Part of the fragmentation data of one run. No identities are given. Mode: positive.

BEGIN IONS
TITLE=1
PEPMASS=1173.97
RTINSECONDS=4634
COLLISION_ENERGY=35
899.5433 189
999.0386 88
1022.4408 297
1023.0842 133
1056.9329 121
1126.2615 999
1136.1372 166
1150.1317 249
1151.8856 351
1155.6274 736
END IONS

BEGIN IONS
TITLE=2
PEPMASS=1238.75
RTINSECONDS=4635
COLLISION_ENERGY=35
893.6084 246
993.1140 135
996.9760 172
1070.4802 321
1187.3511 999
1191.1587 441
1192.2174 140
1200.2852 205
1216.7070 451
1220.2874 636
END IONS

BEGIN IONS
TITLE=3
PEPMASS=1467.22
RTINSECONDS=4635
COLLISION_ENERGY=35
627.7947 288
682.6897 171
788.5291 999
830.2845 141
879.6499 82
930.1621 61
1202.8856 459
1333.2076 174
END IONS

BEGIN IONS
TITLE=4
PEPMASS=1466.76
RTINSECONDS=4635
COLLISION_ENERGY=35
1034.9073 213
1349.8884 301
1352.6442 78
1442.5695 999
1448.6934 198
1450.0876 223
END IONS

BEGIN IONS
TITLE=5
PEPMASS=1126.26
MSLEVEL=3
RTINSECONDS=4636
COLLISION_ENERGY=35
362.2937 999
END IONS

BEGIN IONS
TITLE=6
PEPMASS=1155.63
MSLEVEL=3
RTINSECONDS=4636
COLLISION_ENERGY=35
686.3872 999
END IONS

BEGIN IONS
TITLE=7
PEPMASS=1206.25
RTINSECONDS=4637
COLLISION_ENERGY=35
1008.1218 192
1028.8823 258
1053.2450 103
1082.4403 158
1146.4291 147
1158.3677 628
1182.3054 214
1183.9678 158
1184.6312 197
1187.9355 999
END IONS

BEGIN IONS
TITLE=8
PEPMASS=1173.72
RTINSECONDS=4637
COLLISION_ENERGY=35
537.5001 110
749.4408 118
945.0087 136
1022.9119 187
1053.1403 182
1115.4087 102
1125.8662 327
1136.5046 85
1155.3306 999
1155.9824 85
END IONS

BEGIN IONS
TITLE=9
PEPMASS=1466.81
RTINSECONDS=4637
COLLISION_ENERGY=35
402.4949 999
614.4182 327
642.5611 298
946.8019 755
1413.8326 404
END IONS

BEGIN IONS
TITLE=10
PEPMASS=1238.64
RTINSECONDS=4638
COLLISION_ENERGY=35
910.5632 209
1009.6195 119
1052.4254 187
1069.5792 530
1136.1567 327
1190.9056 341
1191.5735 129
1204.6818 133
1220.0942 999
1221.4292 272
END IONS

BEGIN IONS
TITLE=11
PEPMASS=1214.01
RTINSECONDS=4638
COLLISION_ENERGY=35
839.3839 190
942.6492 196
952.3339 195
964.9923 192
971.1320 221
981.9580 231
1001.2361 269
1008.3605 411
1058.4779 277
1082.5190 999
END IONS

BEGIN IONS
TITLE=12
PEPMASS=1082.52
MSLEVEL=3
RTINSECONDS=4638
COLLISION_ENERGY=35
605.8019 756
985.0868 999
END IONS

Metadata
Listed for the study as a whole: food metagenome, blank sample
MS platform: LTQ-FT (Thermo Fisher Scientific)
Sample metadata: food: Honey; organism: food metagenome
Dataset: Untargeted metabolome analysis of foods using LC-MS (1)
